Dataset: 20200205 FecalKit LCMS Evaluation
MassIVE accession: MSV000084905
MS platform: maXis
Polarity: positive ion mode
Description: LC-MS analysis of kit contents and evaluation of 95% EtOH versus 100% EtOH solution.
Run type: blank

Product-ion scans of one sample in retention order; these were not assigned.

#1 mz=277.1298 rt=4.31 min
108.9286:119 123.0536:259 141.0734:119 141.9283:155 157.8990:137 158.9056:97 169.9162:131 174.0049:131 177.9677:113 183.9388:113 186.9004:143 190.0032:100 193.9554:100 212.9346:158 217.8250:94 229.9792:134 232.9199:140 246.8913:125 246.9307:116 258.8945:113 264.8736:128 277.1293:999

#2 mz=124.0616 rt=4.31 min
81.9089:73 82.9066:67 83.0282:36 84.9293:52 99.9193:41 113.9379:183 114.9370:58 124.0616:999

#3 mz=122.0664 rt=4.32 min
78.9514:188 79.0222:182 81.0407:159 81.9063:570 84.9333:300 99.9220:341 112.9395:270 113.9368:999

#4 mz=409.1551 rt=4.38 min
99.9598:75 131.0123:55 188.9998:62 221.1105:57 257.9615:66 263.0788:68 293.2355:64 302.8720:61 309.9208:61 334.8497:66 334.9127:59 336.9634:61 342.9972:57 348.9250:78 350.8568:57 353.8872:91 358.9532:68 368.9080:62 372.9518:62 374.4386:78 385.0170:55 409.1573:999

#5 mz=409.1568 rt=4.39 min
130.9743:82 155.0780:94 156.0417:96 219.1105:75 227.9073:84 238.0963:80 239.7917:96 241.0634:73 269.2664:98 286.1771:100 314.0003:106 331.9582:110 337.0938:82 337.3455:82 342.2457:84 347.0722:86 347.9661:80 386.1679:90 390.3429:86 401.4881:86 407.1853:153 409.1584:999

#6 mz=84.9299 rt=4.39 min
84.0151:127 84.9295:999 84.9858:46

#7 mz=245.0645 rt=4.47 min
83.0531:75 103.0076:137 120.0566:62 121.0388:56 124.0630:309 124.1004:49 130.9772:97 148.9517:90 150.9856:82 155.0175:52 156.9954:56 161.9872:69 164.8970:66 165.0877:62 193.1435:60 199.9536:77 212.9130:60 225.1290:56 225.9504:66 226.1969:62 242.9014:67 245.0677:999

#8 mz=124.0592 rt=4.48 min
82.9161:28 83.0294:41 109.9159:59 124.0611:999

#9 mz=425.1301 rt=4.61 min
97.0360:48 157.9625:39 177.0114:43 192.0523:47 206.9849:45 235.1187:38 239.0617:48 243.0304:44 264.8456:53 268.9006:43 330.8555:45 341.3684:39 362.9114:38 370.8220:45 370.8554:55 383.9959:47 391.0707:43 392.7958:43 394.9740:38 400.8804:46 404.0044:38 425.1293:999

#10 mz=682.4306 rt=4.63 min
163.0125:110 189.0262:110 212.0724:94 243.9256:123 262.9756:123 279.0241:110 294.1304:112 296.2532:131 308.0548:94 315.0394:96 409.1561:999 410.1549:169 411.1743:145 422.9791:96 426.7766:96 508.0004:99 564.9927:118 634.9603:96 638.9365:112 643.9894:158 656.9080:115 676.0835:118

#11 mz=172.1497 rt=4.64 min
84.9310:147 87.9835:215 90.8728:55 97.0008:60 100.9698:92 103.9787:147 105.0191:108 112.9640:142 121.9947:101 127.9944:89 128.9566:76 129.9809:103 130.0756:57 131.9078:305 131.9813:999 142.0182:66 148.9940:85 149.9159:99 149.9937:399 152.9273:66 172.1481:415

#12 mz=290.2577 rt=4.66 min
88.0439:35 99.9630:20 118.0621:14 122.0542:30 157.0927:20 166.8428:16 176.9417:14 192.9922:21 201.0061:22 203.0895:15 206.8622:19 212.9287:15 217.1822:17 222.9666:16 234.9594:14 242.2329:290 243.2335:17 248.9405:14 250.9357:20 269.0006:20 272.2460:16 290.2567:999

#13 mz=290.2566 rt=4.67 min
88.0444:21 122.0565:33 134.8985:14 163.9924:16 176.8948:10 188.0318:11 188.9404:12 220.9228:23 222.9180:18 228.2159:10 232.9158:13 242.2334:257 243.2367:60 243.9480:10 244.7245:18 248.9214:11 251.0311:12 255.9628:13 269.0377:13 272.2469:20 273.8807:13 290.2579:999

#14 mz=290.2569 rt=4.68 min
88.0457:22 90.9485:7 122.0566:9 160.9007:8 209.9807:8 220.9243:15 242.2315:184 243.2420:19 243.9443:10 244.2411:14 254.1647:8 256.2242:10 257.9363:8 260.9294:9 265.0453:11 265.7842:8 272.2465:17 272.8645:8 273.2470:15 279.9116:9 283.9686:8 290.2572:999

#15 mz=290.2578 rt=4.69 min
85.0698:11 118.0639:28 122.0560:21 141.0666:8 142.9588:7 166.9438:8 170.9220:8 208.8944:7 220.8468:7 224.8752:7 233.9345:10 235.1870:10 242.2339:203 243.2378:44 245.9481:7 250.0230:9 252.8462:9 252.8768:7 265.9537:10 270.9778:8 271.3116:11 290.2571:999

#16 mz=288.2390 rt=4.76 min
88.0484:248 112.9677:276 116.0458:668 124.9765:215 135.0551:193 156.9885:182 174.8724:199 193.1123:215 204.8734:221 215.8614:193 220.9151:293 230.9193:243 235.0936:265 242.0023:232 242.2310:999 242.8153:270 244.0422:237 261.0576:188 264.9098:193 272.2460:193 273.9325:282 282.8983:259

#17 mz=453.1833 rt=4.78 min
99.9606:116 128.9295:114 130.9909:85 197.0345:92 240.8924:85 248.8658:124 251.1035:87 272.1419:97 274.9199:90 278.9840:85 283.8157:92 290.3359:87 318.6859:114 323.2244:82 337.2110:87 352.9744:85 368.8653:121 376.9842:95 381.3557:102 415.1941:136 434.2718:102 453.1840:999

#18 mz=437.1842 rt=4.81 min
116.9821:523 172.9418:630 205.0656:661 220.8225:599 223.0827:538 235.0734:799 241.0037:784 266.8596:569 284.0064:661 326.9340:599 340.8111:999 341.2325:523 341.9193:599 349.8505:523 386.4103:723 391.1725:676 395.2710:661 396.9533:676 397.6838:599 412.0026:538 416.1578:523 422.4409:738

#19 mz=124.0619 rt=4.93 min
83.0298:41 84.9298:105 99.9187:38 105.9108:14 105.9774:19 113.0086:18 114.9350:23 124.0626:999

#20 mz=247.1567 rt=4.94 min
114.8873:66 124.0625:999 133.0757:86 148.9859:72 168.8387:88 168.9324:100 176.8934:54 189.0430:70 192.8947:82 195.0845:106 204.8708:79 204.9883:61 207.9479:48 209.8881:116 214.1052:79 217.1055:136 226.1290:91 228.2152:75 229.0360:72 236.0091:100 244.0438:104 247.1579:100

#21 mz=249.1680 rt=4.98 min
84.9323:81 111.0894:79 124.0627:138 125.0675:81 146.0758:83 149.0619:79 150.9641:67 155.0501:79 167.0502:77 184.9899:83 188.8983:99 203.0399:91 206.9058:89 207.1280:69 214.0315:81 223.0278:67 230.9096:77 230.9726:75 232.9147:83 235.9517:77 237.0678:100 249.1679:999

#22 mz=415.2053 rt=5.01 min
81.0023:11 101.0295:13 107.0593:19 111.0182:16 117.0427:14 119.0602:999 120.0638:114 133.0408:20 135.0577:170 136.0662:15 179.1570:12 201.0224:11 256.9343:11 281.1256:24 306.1132:11 313.1997:12 327.2062:10 329.9174:12 415.2073:95

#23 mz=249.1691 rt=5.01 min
98.9452:110 107.0552:157 110.9504:53 116.0302:58 128.9606:95 132.0364:57 136.8941:58 142.9772:118 148.0644:58 169.0276:62 175.0223:60 176.9888:78 178.0435:80 181.0311:57 197.0323:50 204.9704:57 206.9500:65 227.1414:88 236.0755:72 245.0818:88 246.0862:62 249.1686:999

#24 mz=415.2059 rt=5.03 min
107.0580:19 117.0438:17 119.0600:999 120.0642:121 129.0311:34 135.0574:105 136.0602:12 147.0439:16 281.1280:30 415.2041:84

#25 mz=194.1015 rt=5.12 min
84.9280:60 97.9644:58 99.9533:76 103.8962:74 115.9325:83 118.9535:43 123.0220:60 130.9694:39 133.9421:97 134.9779:50 135.0194:182 137.0311:50 147.0519:68 152.9091:52 152.9581:138 153.9383:49 155.0549:99 169.9687:76 178.8717:58 188.0338:78 188.9529:64 194.0999:999

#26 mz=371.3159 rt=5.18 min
98.9592:200 131.9413:234 141.1006:190 176.9900:190 194.9192:166 225.9190:214 235.0473:175 238.9929:180 268.2518:999 270.0303:166 280.9252:210 306.9891:190 308.2697:166 312.2143:166 315.0495:180 329.0861:166 338.9876:409 342.4227:224 342.8702:166 344.4014:258 369.1837:273 371.3159:166

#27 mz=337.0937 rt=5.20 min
124.0230:98 130.9714:115 135.9778:109 163.9886:121 204.9072:118 209.0559:104 220.8703:121 226.8662:101 237.0957:138 241.8508:101 275.9341:118 292.8165:101 295.8803:107 298.9138:115 304.9579:115 311.2304:141 313.0735:118 327.0321:121 332.8981:104 335.1721:207 335.2110:181 337.0949:999

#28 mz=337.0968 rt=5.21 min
83.0000:62 123.0154:40 125.0013:50 133.0392:63 140.8782:44 192.9992:50 195.0397:62 200.9379:41 219.0463:63 220.9174:57 229.8394:57 236.8438:40 247.0203:60 248.9747:47 259.1840:38 273.1576:40 276.8804:88 294.8927:54 312.9056:46 321.2129:47 331.0218:59 337.0945:999

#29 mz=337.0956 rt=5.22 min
80.9153:42 137.0328:43 172.9928:71 188.8988:43 199.8350:55 204.8698:42 205.1872:71 222.8607:41 240.0491:42 240.9832:47 252.8428:64 254.8827:61 273.0141:51 276.8721:72 286.8828:48 313.9124:48 319.1245:43 320.9264:67 321.1941:45 335.1422:75 335.2104:75 337.0962:999

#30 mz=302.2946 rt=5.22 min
88.0450:95 89.0482:56 106.0582:68 123.0930:66 136.9987:66 149.9344:84 152.0611:97 162.8927:53 164.9146:90 201.0935:90 204.8227:121 205.9639:88 215.9142:64 250.8892:72 254.9345:70 256.9213:99 258.2665:64 261.0576:90 284.2820:130 285.2922:76 294.9959:64 302.2965:999
